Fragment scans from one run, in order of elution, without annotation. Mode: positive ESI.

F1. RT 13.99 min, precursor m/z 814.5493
strong (>30%): 109.070 150.105 200.126 203.131 230.033 255.258 261.171 277.215 327.032 389.250 533.320 554.899 676.462 677.476 689.451 743.604 747.519 748.506 765.592 779.511 779.547 811.513 811.572 812.042 812.303 812.361 812.540 812.632

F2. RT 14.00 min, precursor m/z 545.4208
strong (>30%): 291.192 545.417
medium (5-30%): 292.190
weak (<5%): 271.873 330.976 425.835 543.382

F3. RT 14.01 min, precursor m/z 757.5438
strong (>30%): 757.533
weak (<5%): 149.045 156.093 175.091 209.082 223.058 227.196 228.199 239.097 282.063 315.175 317.209 359.080 389.301 501.348 505.334 561.356 627.060 674.424 674.512 676.494 722.792 725.447 734.975 737.480 751.537 755.512 755.796

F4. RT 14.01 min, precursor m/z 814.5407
strong (>30%): 814.531
medium (5-30%): 101.069 173.149 177.012 200.126 203.138 230.110 233.152 380.253 443.311 545.426 591.373 620.758 691.117 745.580 748.509 750.506 758.283 777.502 790.234 810.583 811.489 812.036 812.289 812.436 812.493 812.557 812.814

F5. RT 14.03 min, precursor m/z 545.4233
strong (>30%): 291.192 545.418
medium (5-30%): 292.192
weak (<5%): 109.096 133.075 219.128 293.205 298.979 318.257 333.131 390.314 426.134 448.247 477.342 479.857 515.268 542.029 543.325 543.413

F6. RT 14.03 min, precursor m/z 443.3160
strong (>30%): 217.049 247.030 285.109 300.170 303.307 317.174 365.181 382.240 394.318 399.228 400.364 401.302 441.134 441.243

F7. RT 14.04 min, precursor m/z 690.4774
strong (>30%): 690.469
medium (5-30%): 157.121 215.163 688.450 688.773
weak (<5%): 117.090 147.119 157.097 174.159 251.037 299.103 336.992 371.236 392.215 412.275 437.279 466.287 583.898 618.471 651.433 668.100 668.777 672.450 674.435 686.448 687.411 687.502 688.107

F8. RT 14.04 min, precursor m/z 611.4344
strong (>30%): 115.108 142.123 171.118 209.120 259.120 270.987 310.335 322.263 327.200 333.202 355.226 380.731 381.180 429.294 438.297 441.152 545.390 552.984 563.556 585.379 586.728 589.016 593.327 608.727 609.347 609.388
medium (5-30%): 286.003 358.180

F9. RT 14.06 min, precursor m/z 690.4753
strong (>30%): 690.471
medium (5-30%): 615.457 651.446 688.783
weak (<5%): 199.099 251.026 255.163 267.168 288.788 465.294 487.315 562.860 584.361 612.429 623.019 636.090 649.018 655.403 661.377 668.096 668.436 686.434 687.111 687.430 687.977 688.391 688.442

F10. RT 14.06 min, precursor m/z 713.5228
strong (>30%): 713.519
weak (<5%): 146.004 149.116 169.191 227.203 228.201 253.142 269.253 273.138 449.330 465.281 521.393 552.883 554.847 555.845 581.448 613.431 637.436 643.465 649.378 660.451 663.469 676.455 689.437 694.456 709.631 710.557 711.469

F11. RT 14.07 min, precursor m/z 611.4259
strong (>30%): 611.424
weak (<5%): 118.116 144.070 151.083 166.089 173.149 225.113 251.200 261.144 268.979 292.069 301.212 303.164 311.061 327.208 358.213 367.187 408.755 457.288 469.362 498.244 503.356 523.238 554.991 568.373 593.428 609.441 609.747

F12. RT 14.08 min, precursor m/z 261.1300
strong (>30%): 261.129
medium (5-30%): 116.048 118.062 119.049 124.083 174.094 176.140 214.106 218.170 230.187
weak (<5%): 134.094 160.100

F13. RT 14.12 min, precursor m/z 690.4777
strong (>30%): 690.472
weak (<5%): 157.122 214.990 215.163 226.952 235.186 249.203 264.962 280.997 281.199 377.262 506.663 512.678 553.272 555.244 601.421 603.411 664.123 665.113 668.429 669.975 674.847 679.438 682.882 687.440 688.126 688.423 688.783

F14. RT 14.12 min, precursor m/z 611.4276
strong (>30%): 611.424
weak (<5%): 115.115 144.075 146.136 166.097 173.153 195.110 213.008 226.951 230.125 270.979 272.986 293.199 305.201 330.319 331.185 337.000 340.936 478.299 499.300 540.247 555.257 582.918 593.317 594.337 598.510 609.437 609.737

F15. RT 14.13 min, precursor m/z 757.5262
strong (>30%): 757.520
weak (<5%): 115.075 171.135 181.087 199.053 223.059 231.102 233.174 238.965 282.984 371.212 389.246 420.879 487.046 506.351 537.314 566.381 673.515 677.002 689.520 692.527 737.804 753.520 754.034 754.483 755.030 755.088 756.012

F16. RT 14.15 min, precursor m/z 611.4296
strong (>30%): 611.424
weak (<5%): 111.117 115.111 144.076 206.894 216.923 226.944 251.884 269.980 271.014 282.976 309.326 319.219 333.190 472.950 534.854 545.394 567.394 577.398 586.042 586.393 586.752 593.329 609.080 609.293 609.420 609.732

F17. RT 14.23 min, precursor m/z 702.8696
strong (>30%): 226.950
medium (5-30%): 158.962 362.925 430.915
weak (<5%): 227.949 294.941 669.422

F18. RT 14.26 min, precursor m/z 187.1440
strong (>30%): 142.085
medium (5-30%): 98.059 102.092 103.116 114.053 115.963 116.968 126.087 129.100 143.085 156.071
weak (<5%): 114.956 115.061 125.977 127.961 128.104 145.076 147.048 148.082 158.954

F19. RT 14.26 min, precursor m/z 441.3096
strong (>30%): 312.179 381.285 396.250 441.309
medium (5-30%): 103.122 168.108 180.102 181.121 182.157 191.107 199.135 209.110 227.124 279.167 284.174 284.197 292.159 298.165 299.174 313.182 314.189 336.220 339.191 382.238 382.267 397.254 423.299 424.288

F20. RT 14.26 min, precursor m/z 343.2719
strong (>30%): 136.074 168.101 237.155 280.199 282.216 325.259
medium (5-30%): 108.043 169.104 178.085 180.101 181.131 196.093 198.110 209.125 235.143 236.146 238.159 241.155 253.154 281.205 326.262 343.269
weak (<5%): 100.076 112.075 138.086 210.125 284.214 300.109

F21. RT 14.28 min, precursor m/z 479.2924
strong (>30%): 140.069 183.075 239.174 281.192 477.255 479.286
medium (5-30%): 122.055 132.088 165.064 173.095 182.080 194.081 199.148 213.125 213.163 229.157 241.151 253.199 263.176 279.171 295.200 323.198 432.203 433.205 443.269 451.299 461.272 462.278

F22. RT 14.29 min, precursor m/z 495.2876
strong (>30%): 165.065 183.075 184.063 275.102 279.174 293.113 293.188 295.203 321.180 459.261 477.277
medium (5-30%): 107.049 122.059 143.085 166.051 167.083 171.080 181.100 187.147 201.161 213.163 215.141 223.110 227.137 229.160 253.159 253.192 294.189

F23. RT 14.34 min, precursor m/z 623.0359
strong (>30%): 477.986 540.006 558.015 623.033
medium (5-30%): 125.991 204.972 269.941 289.940 290.929 291.938 331.957 351.961 353.958 371.969 373.959 393.968 413.974 415.974 455.986 457.981 475.992 478.991 541.009 559.019
weak (<5%): 349.954 354.937 391.975 416.966

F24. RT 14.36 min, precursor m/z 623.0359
strong (>30%): 477.992 540.005 623.034
medium (5-30%): 269.935 331.955 351.960 393.967 413.977 415.972 455.986 457.984 475.993 478.991 541.007 558.017
weak (<5%): 274.934 289.945 309.947 353.957 416.967 559.014

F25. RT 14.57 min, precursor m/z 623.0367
strong (>30%): 477.987 540.005 558.017 623.034
medium (5-30%): 331.953 351.958 353.956 393.969 413.976 415.969 455.989 475.994 478.990 541.010
weak (<5%): 125.991 267.942 269.937 289.940 290.927 291.939 329.958 333.948 371.969 373.962 391.974 395.967 457.982 559.019

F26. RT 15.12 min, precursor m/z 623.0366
strong (>30%): 477.989 540.006 558.016 623.031
medium (5-30%): 289.943 331.953 351.961 393.969 413.976 415.973 455.985 475.993 541.008
weak (<5%): 269.935 290.925 291.936 311.946 329.956 333.948 353.956 373.964 391.974 395.964 457.980 478.990

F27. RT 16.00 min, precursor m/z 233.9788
strong (>30%): 130.922 132.938 158.928 166.943 184.954 194.939 203.937 204.939 212.951
medium (5-30%): 117.909 132.902 148.933 150.929 160.911 162.913 164.934 167.085 167.912 167.945 176.927 178.928 180.921 185.925 185.956 186.934 192.925 202.962 208.911

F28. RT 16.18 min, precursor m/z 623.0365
strong (>30%): 477.989 540.005 623.031
medium (5-30%): 269.936 289.941 290.925 331.954 351.958 393.970 413.975 415.972 455.986 475.993 541.008 558.016
weak (<5%): 291.938 353.952 373.965 395.964 457.983 478.990 559.017

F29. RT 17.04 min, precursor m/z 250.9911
strong (>30%): 194.940 212.951
medium (5-30%): 111.083 132.938 133.102 148.928 148.946 158.930 166.947 176.931 180.928 184.910 184.955 187.978 189.961 194.075 195.940 201.939 202.965 203.941 204.935 208.929 209.969 210.953 215.014 217.952 220.912 224.952

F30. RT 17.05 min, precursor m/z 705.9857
strong (>30%): 644.016
medium (5-30%): 508.885 595.360 602.023 622.029 639.974 645.023 659.098 705.985
weak (<5%): 309.074 550.695 587.739 615.329 619.982 623.018 627.484

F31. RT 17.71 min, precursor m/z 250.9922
strong (>30%): 166.944 194.937 212.948
medium (5-30%): 132.937 148.933 149.904 150.097 174.932 176.928 184.948 187.972 192.099 195.942 196.943 202.933 202.965 203.941 204.940 205.933 209.915 210.920 210.954 213.952 214.960
weak (<5%): 107.046 191.913 198.911 208.921

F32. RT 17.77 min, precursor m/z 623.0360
strong (>30%): 477.989 540.006 558.017 623.033
medium (5-30%): 289.942 290.925 331.953 351.958 393.970 413.976 415.971 455.987 457.982 475.994 541.008
weak (<5%): 311.946 329.957 333.948 352.945 353.955 395.965 478.986 559.019

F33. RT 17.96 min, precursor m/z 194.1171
strong (>30%): 107.048 135.043
medium (5-30%): 130.921 136.045 166.948 171.016 194.117
weak (<5%): 105.066 108.047 123.088 124.108 125.103 133.064 134.996 135.080 136.087 137.045 148.933 149.094 150.079 153.005 158.929 166.059 167.921 167.943 180.919 181.972 184.949

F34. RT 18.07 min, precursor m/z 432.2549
strong (>30%): 137.070 182.128 432.253
medium (5-30%): 103.119 125.070 138.073 182.913 183.131 221.165 222.854 249.160 266.217 294.216 335.158 387.193
weak (<5%): 134.966 139.080 175.977 193.123 205.048 248.831 265.173 273.920 274.954 288.958 344.910 388.198 391.202

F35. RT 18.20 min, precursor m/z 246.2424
strong (>30%): 228.230 246.239
medium (5-30%): 106.085 121.099 128.948 135.078 153.097 158.931 160.949 181.062 181.128 193.077 201.866 204.894 207.982 213.075 223.909

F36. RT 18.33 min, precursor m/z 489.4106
strong (>30%): 444.355 445.361 489.408
medium (5-30%): 97.993 141.135 141.933 150.984 169.123 173.028 175.061 213.038 235.918 263.129 264.009 286.897 289.156 291.195 292.896 319.925 323.001 335.006 348.814 355.781 360.986 392.477 406.855 446.354 456.537

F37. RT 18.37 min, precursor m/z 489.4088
strong (>30%): 444.349 489.408
medium (5-30%): 243.095 426.337 445.354 446.354
weak (<5%): 109.100 119.085 161.078 172.071 174.972 177.041 188.005 189.131 191.058 198.937 206.023 226.995 241.148 247.991 256.997 280.061 355.988 379.937 415.964 444.295 447.360 472.262

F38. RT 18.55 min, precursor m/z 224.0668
strong (>30%): 191.000 207.030 209.012
medium (5-30%): 104.947 108.078 121.062 130.008 130.099 136.044 136.069 137.964 148.967 149.098 150.062 164.916 165.017 179.001 185.950 189.017 191.999 192.998 194.991 196.969 207.097 208.041 210.016 213.005 222.191

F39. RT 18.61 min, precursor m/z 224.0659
strong (>30%): 191.002 207.031 209.010
medium (5-30%): 108.085 110.057 110.962 128.951 133.954 137.960 138.970 142.931 148.958 158.964 163.964 165.031 165.068 192.002 193.006 208.031 210.006
weak (<5%): 109.063 133.007 151.058 162.971 163.111 164.949 192.987 214.987

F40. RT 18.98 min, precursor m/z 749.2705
strong (>30%): 659.263 749.260
medium (5-30%): 294.210 477.275 501.269 517.272 533.212 549.198 569.260 614.271 621.431 660.269 694.598
weak (<5%): 146.059 173.091 191.914 217.071 267.122 294.172 319.246 329.147 359.984 567.246 572.212 682.859 703.263 740.858 747.494

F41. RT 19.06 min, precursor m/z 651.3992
strong (>30%): 615.424 616.427 651.397
medium (5-30%): 321.237 395.365 396.369 617.432 648.554
weak (<5%): 142.057 151.150 157.134 190.087 203.048 233.086 245.070 255.204 394.249 413.375 460.283 480.289 565.261 588.328 613.355 615.560 639.910 648.364 649.459 649.770

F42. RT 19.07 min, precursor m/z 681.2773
strong (>30%): 681.275
medium (5-30%): 591.276 635.277
weak (<5%): 109.102 137.053 147.080 175.108 192.083 285.002 311.197 329.158 336.221 351.799 367.210 369.235 374.241 399.285 437.319 545.272 546.290 562.003 589.260 592.272 636.270 661.314 677.310 678.415 679.451

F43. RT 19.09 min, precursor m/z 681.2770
strong (>30%): 681.273
medium (5-30%): 591.282 635.271 679.450
weak (<5%): 133.086 146.095 173.106 181.097 215.159 220.090 239.097 244.818 254.157 315.184 339.248 353.227 359.039 369.222 467.270 499.257 545.264 590.275 592.275 612.899 619.263 636.283 665.426 676.487

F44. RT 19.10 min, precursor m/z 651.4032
strong (>30%): 615.423 651.401
medium (5-30%): 395.373 616.424 617.427
weak (<5%): 178.116 229.054 231.132 236.169 237.122 247.203 254.964 305.056 314.119 322.215 322.248 326.990 333.210 337.248 362.046 413.378 421.243 499.257 597.329 615.356 615.518 622.422 648.558

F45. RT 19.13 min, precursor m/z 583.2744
strong (>30%): 583.272
medium (5-30%): 537.261 558.011
weak (<5%): 115.072 140.069 182.129 197.135 198.987 201.084 213.141 215.982 236.973 240.273 273.166 296.115 297.016 319.241 344.970 362.951 393.954 406.941 448.872 470.284 495.398 541.229 544.106 573.725 581.440

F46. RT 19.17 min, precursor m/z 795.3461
strong (>30%): 795.343
medium (5-30%): 117.089 705.342 706.341
weak (<5%): 147.113 167.109 225.044 237.112 238.978 240.231 241.133 268.984 271.001 418.905 517.260 634.247 652.408 659.330 662.045 694.457 749.319 750.351 757.535 759.574 760.557 761.540 763.760 774.536

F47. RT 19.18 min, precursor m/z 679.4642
strong (>30%): 677.446 679.462
medium (5-30%): 123.042 146.099 155.092 157.102 211.114 213.099 220.042 235.127 253.105 287.129 295.220 303.715 320.239 333.218 337.163 341.307 351.183 363.222 439.189 545.258 567.242 591.278 608.235 661.181 677.306
weak (<5%): 337.254

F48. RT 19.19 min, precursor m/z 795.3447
strong (>30%): 795.345
medium (5-30%): 197.077 501.271 705.354 706.338
weak (<5%): 125.057 220.151 223.062 261.140 287.147 295.261 321.249 355.207 399.215 402.207 413.253 431.184 492.246 499.258 517.268 524.269 534.279 604.541 659.331 747.356 749.332 760.597 793.513

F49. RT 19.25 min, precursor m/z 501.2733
strong (>30%): 501.272
medium (5-30%): 105.065 111.091 123.041 143.065 159.113 162.938 186.047 187.154 193.097 203.083 205.056 206.046 227.128 235.049 250.140 277.176 309.330 313.268 334.235 343.224 385.267 457.210 461.275 466.259 484.277 485.309 499.249

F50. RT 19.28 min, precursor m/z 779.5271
strong (>30%): 779.523
medium (5-30%): 96.087 143.088 197.077 238.972 239.965 240.963 252.981 253.980 254.961 255.958 256.977 268.975 270.992 272.994 274.988 275.988 281.052 394.279 499.262 501.290 507.241 538.340 653.304 759.568 760.569 761.581 777.440

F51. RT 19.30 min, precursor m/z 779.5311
strong (>30%): 779.522
medium (5-30%): 200.150 238.965 239.961 252.982 253.979 254.962 256.977 257.979 258.970 268.980 270.992 274.991 275.989 289.008 507.242 759.563 760.567 761.571 777.406
weak (<5%): 223.074 224.062 228.022 240.961 271.992 491.255 523.256 528.284

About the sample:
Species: Pseudoalteromonas sp. with Staphylococcus aureus
Acquired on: maXis
Extract: ethyl acetate
Medium: M1 agar
Strain: CO348
Treatment: co-culture with Staphylococcus aureus
Title: Pseudoalteromonas sp. genome mining.
Accession: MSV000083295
